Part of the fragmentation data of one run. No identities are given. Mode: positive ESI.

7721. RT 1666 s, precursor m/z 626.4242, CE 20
311.2063 / 24; 313.2246 / 71; 623.4150 / 38; 624.4205 / 100

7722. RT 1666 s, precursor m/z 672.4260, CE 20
345.2140 / 55; 653.3947 / 100; 654.3985 / 55; 655.4087 / 90; 656.4171 / 58; 657.4225 / 54

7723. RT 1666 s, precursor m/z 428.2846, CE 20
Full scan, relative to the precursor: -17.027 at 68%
155.0151 / 45; 313.2819 / 96; 393.2486 / 100; 394.2536 / 22

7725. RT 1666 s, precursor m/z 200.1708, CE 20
81.0731 / 100

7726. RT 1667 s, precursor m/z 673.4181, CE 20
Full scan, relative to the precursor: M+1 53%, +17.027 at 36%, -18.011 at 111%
345.2147 / 68; 654.3995 / 50; 655.4176 / 100; 673.4236 / 60

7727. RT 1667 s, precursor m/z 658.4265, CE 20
329.2199 / 49; 639.4153 / 100; 641.4267 / 56; 656.4115 / 53; 658.4263 / 47

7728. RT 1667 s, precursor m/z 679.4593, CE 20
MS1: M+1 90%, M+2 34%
663.4626 / 100; 664.4680 / 39; 679.4553 / 26

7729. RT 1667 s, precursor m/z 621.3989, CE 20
309.1920 / 2; 311.2083 / 12; 312.2108 / 4; 313.2215 / 2; 323.2077 / 5; 361.2263 / 5; 619.3853 / 12; 621.4034 / 100

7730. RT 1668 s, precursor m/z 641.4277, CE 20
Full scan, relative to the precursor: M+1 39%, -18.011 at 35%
135.1221 / 6; 311.2089 / 7; 327.2016 / 4; 329.2189 / 7; 331.2339 / 10; 519.3218 / 4; 569.3768 / 9; 570.3707 / 5; 621.4040 / 9; 622.4088 / 8; 623.4193 / 8; 639.4122 / 20; 641.4305 / 100

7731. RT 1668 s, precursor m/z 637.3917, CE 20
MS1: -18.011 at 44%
311.2073 / 19; 323.2087 / 13; 325.1868 / 11; 327.2033 / 15; 329.2174 / 11; 569.3702 / 15; 619.3890 / 43; 620.3900 / 15; 621.4006 / 44; 622.4057 / 17; 623.4127 / 12; 635.3845 / 53; 637.3974 / 100

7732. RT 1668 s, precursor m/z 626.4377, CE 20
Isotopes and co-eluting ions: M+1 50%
313.2252 / 70; 623.4183 / 64; 624.4158 / 86; 626.4435 / 100

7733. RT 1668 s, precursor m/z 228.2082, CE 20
67.0576 / 32; 69.0731 / 22; 81.0737 / 27; 83.0894 / 28; 95.0893 / 100; 97.1053 / 23; 109.1056 / 44; 111.0840 / 12; 123.1211 / 13; 151.1533 / 12; 175.1541 / 19

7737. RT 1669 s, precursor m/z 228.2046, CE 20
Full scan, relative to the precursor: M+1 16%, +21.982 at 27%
67.0575 / 44; 69.0740 / 26; 81.0733 / 57; 83.0888 / 38; 93.0732 / 14; 95.0896 / 100; 97.1053 / 26; 109.1057 / 65; 175.1548 / 28; 193.1642 / 18

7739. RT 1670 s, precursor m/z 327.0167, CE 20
91.0579 / 48; 98.9880 / 100; 107.0883 / 61; 271.1761 / 81; 311.2085 / 45

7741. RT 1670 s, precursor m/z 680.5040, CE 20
663.4627 / 100; 664.4658 / 43

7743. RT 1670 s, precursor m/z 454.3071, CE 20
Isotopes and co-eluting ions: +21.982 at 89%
155.0155 / 65; 337.2805 / 69; 339.2957 / 70; 341.3135 / 33; 419.2638 / 100

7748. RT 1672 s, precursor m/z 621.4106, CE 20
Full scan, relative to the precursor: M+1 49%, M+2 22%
311.2068 / 21; 323.2082 / 8; 619.3854 / 19; 621.4042 / 100

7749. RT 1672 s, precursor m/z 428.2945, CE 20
155.0155 / 46; 313.2808 / 100; 314.2818 / 24; 393.2483 / 94; 394.2511 / 32

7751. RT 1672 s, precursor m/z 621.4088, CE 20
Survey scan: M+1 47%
311.2092 / 14; 619.3900 / 10; 621.4030 / 100

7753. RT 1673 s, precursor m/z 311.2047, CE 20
91.0576 / 43; 223.1178 / 38; 293.1977 / 21; 311.2066 / 100

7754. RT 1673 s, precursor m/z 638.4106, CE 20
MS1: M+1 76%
311.2039 / 65; 327.2021 / 55; 569.3706 / 78; 619.3863 / 77; 621.4075 / 100; 622.4169 / 54; 636.3853 / 77; 638.4090 / 91

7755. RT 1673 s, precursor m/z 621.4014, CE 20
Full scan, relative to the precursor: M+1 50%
311.2077 / 17; 361.2236 / 5; 619.3893 / 12; 621.4052 / 100

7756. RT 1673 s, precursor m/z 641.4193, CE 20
569.3755 / 54; 621.3997 / 41; 622.4050 / 46; 639.4161 / 100

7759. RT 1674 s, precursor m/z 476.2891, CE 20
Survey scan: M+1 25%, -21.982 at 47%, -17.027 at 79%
287.2430 / 100

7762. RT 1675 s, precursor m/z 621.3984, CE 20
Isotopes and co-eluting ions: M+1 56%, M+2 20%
311.2076 / 14; 312.2121 / 6; 313.2201 / 5; 323.2094 / 6; 361.2253 / 6; 619.3878 / 10; 621.4033 / 100

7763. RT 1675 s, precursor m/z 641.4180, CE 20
329.2176 / 48; 569.3723 / 57; 621.4059 / 44; 622.4071 / 62; 623.4202 / 40; 639.4084 / 100

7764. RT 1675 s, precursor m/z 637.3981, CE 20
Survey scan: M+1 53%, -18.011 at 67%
569.3732 / 24; 619.3899 / 35; 621.4067 / 56; 622.4098 / 25; 635.3867 / 54; 637.3971 / 100

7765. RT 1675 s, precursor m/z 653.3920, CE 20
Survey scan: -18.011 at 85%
637.3996 / 100; 651.3839 / 72; 653.3880 / 72

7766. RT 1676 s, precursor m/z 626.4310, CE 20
313.2210 / 51; 624.4241 / 100

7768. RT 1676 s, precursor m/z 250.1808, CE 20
250.1846 / 100

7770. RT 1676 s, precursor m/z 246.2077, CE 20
246.2121 / 100

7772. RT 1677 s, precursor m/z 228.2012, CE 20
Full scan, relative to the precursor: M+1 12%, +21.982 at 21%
67.0572 / 31; 69.0732 / 16; 81.0735 / 35; 83.0894 / 24; 95.0894 / 100; 97.1055 / 19; 109.1054 / 36; 111.0847 / 13; 175.1546 / 16; 193.1658 / 12

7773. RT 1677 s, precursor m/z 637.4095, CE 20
311.2107 / 40; 323.2069 / 33; 327.2044 / 36; 619.3848 / 56; 620.3914 / 53; 621.4015 / 84; 635.3817 / 100

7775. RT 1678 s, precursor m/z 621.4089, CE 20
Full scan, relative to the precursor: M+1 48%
311.2078 / 11; 312.2149 / 4; 323.2077 / 5; 361.2236 / 4; 619.3896 / 12; 621.4045 / 100

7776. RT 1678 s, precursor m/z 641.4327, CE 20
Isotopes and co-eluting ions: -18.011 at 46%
329.2184 / 9; 569.3756 / 12; 622.4096 / 10; 639.4166 / 25; 641.4292 / 100

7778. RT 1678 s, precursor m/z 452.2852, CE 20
155.0155 / 76; 263.2429 / 43; 337.2810 / 100; 339.2957 / 97; 417.2473 / 65; 419.2628 / 52

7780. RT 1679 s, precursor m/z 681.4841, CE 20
607.4012 / 22; 663.4658 / 100; 664.4676 / 40

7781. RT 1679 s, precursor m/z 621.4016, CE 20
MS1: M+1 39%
311.2093 / 18; 312.2101 / 5; 323.2099 / 5; 619.3867 / 13; 621.4044 / 100

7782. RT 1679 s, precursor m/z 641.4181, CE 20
329.2181 / 51; 331.2343 / 46; 569.3767 / 37; 622.4067 / 43; 623.4213 / 47; 639.4145 / 100

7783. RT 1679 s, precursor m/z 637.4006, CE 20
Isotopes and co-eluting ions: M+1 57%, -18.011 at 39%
323.2063 / 29; 619.3927 / 62; 621.4052 / 69; 635.3837 / 76; 637.4024 / 100

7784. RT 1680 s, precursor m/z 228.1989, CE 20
67.0576 / 44; 69.0728 / 13; 81.0735 / 63; 83.0887 / 23; 95.0894 / 100; 97.1050 / 16; 109.1055 / 49; 175.1544 / 21

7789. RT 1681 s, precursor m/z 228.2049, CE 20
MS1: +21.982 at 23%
67.0581 / 32; 69.0731 / 20; 81.0734 / 47; 83.0889 / 33; 93.0743 / 15; 95.0892 / 100; 97.1052 / 27; 109.1056 / 46; 123.1224 / 11; 175.1549 / 30; 193.1646 / 13; 211.1770 / 10

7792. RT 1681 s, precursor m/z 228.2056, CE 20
67.0574 / 43; 69.0733 / 28; 81.0737 / 61; 83.0893 / 45; 95.0896 / 100; 97.1056 / 19; 109.1055 / 56; 123.1207 / 14; 175.1533 / 27; 193.1663 / 14

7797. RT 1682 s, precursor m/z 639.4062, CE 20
619.3924 / 41; 620.3887 / 37; 621.4041 / 64; 637.3981 / 100; 639.4139 / 79

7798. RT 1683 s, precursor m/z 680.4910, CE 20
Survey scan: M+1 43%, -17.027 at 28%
663.4639 / 100; 664.4686 / 47

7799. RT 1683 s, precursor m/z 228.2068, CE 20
67.0577 / 41; 69.0727 / 28; 81.0736 / 42; 83.0893 / 30; 93.0730 / 16; 95.0896 / 100; 97.1056 / 32; 109.1051 / 44; 133.1064 / 13; 175.1539 / 17; 193.1649 / 15

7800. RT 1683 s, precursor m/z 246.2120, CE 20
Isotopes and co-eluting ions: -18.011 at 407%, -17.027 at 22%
246.2118 / 100

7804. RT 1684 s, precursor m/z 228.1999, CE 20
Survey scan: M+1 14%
67.0578 / 52; 69.0736 / 24; 81.0735 / 59; 83.0890 / 42; 95.0899 / 100; 97.1046 / 31; 109.1056 / 62; 175.1544 / 19; 193.1659 / 15

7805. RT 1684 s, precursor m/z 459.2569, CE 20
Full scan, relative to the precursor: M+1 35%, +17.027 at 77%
459.2583 / 100

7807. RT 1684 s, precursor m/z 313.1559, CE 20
91.0583 / 79; 223.1179 / 48; 311.2081 / 100

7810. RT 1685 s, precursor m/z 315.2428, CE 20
91.0578 / 100; 315.2395 / 96

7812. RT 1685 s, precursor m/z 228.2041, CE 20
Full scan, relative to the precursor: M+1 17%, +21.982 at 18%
67.0575 / 37; 69.0731 / 26; 81.0737 / 44; 83.0891 / 33; 95.0894 / 100; 97.1049 / 26; 109.1062 / 44; 175.1534 / 25; 193.1662 / 11

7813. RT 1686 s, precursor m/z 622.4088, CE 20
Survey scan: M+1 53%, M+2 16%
311.2096 / 23; 622.4081 / 100

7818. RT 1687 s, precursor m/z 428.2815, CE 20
155.0159 / 50; 313.2798 / 99; 314.2828 / 26; 393.2471 / 100; 394.2510 / 30

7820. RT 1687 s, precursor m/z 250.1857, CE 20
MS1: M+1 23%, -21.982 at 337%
250.1843 / 100

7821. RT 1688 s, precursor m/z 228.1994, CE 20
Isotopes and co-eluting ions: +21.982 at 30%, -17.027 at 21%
67.0580 / 39; 69.0737 / 29; 81.0736 / 64; 83.0892 / 57; 95.0898 / 100; 97.1052 / 29; 109.1059 / 73; 175.1542 / 38

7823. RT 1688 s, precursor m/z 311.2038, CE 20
91.0584 / 59; 223.1187 / 55; 311.2076 / 100

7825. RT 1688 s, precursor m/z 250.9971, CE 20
250.1841 / 100

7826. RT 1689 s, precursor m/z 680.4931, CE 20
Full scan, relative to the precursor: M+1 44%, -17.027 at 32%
607.4016 / 34; 663.4647 / 100; 664.4653 / 53

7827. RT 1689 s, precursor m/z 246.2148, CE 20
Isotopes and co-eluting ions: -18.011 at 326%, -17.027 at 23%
246.2125 / 100

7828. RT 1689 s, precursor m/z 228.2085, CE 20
67.0571 / 43; 69.0728 / 23; 81.0735 / 52; 83.0890 / 30; 95.0893 / 100; 97.1052 / 22; 109.1058 / 64; 123.1208 / 14; 175.1543 / 21

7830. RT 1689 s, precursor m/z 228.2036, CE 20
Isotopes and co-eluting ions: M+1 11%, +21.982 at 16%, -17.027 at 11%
67.0576 / 49; 69.0725 / 27; 81.0735 / 57; 83.0896 / 40; 93.0734 / 17; 95.0900 / 100; 97.1051 / 27; 109.1054 / 52; 175.1544 / 29

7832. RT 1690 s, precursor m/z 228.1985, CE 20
67.0571 / 34; 69.0730 / 19; 81.0735 / 65; 83.0896 / 43; 95.0896 / 100; 97.1054 / 16; 109.1057 / 78; 123.1216 / 14; 133.1064 / 15; 175.1537 / 24; 193.1647 / 16

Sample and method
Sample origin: Homo sapiens
Instrument: Bruker Impact II QqTOF
Material: serum
Clinical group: compensated NAFLD-related cirrhosis
Method: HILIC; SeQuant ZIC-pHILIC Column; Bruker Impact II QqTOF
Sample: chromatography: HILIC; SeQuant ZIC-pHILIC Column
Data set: Cirrhosis-related metabolomics study
Repository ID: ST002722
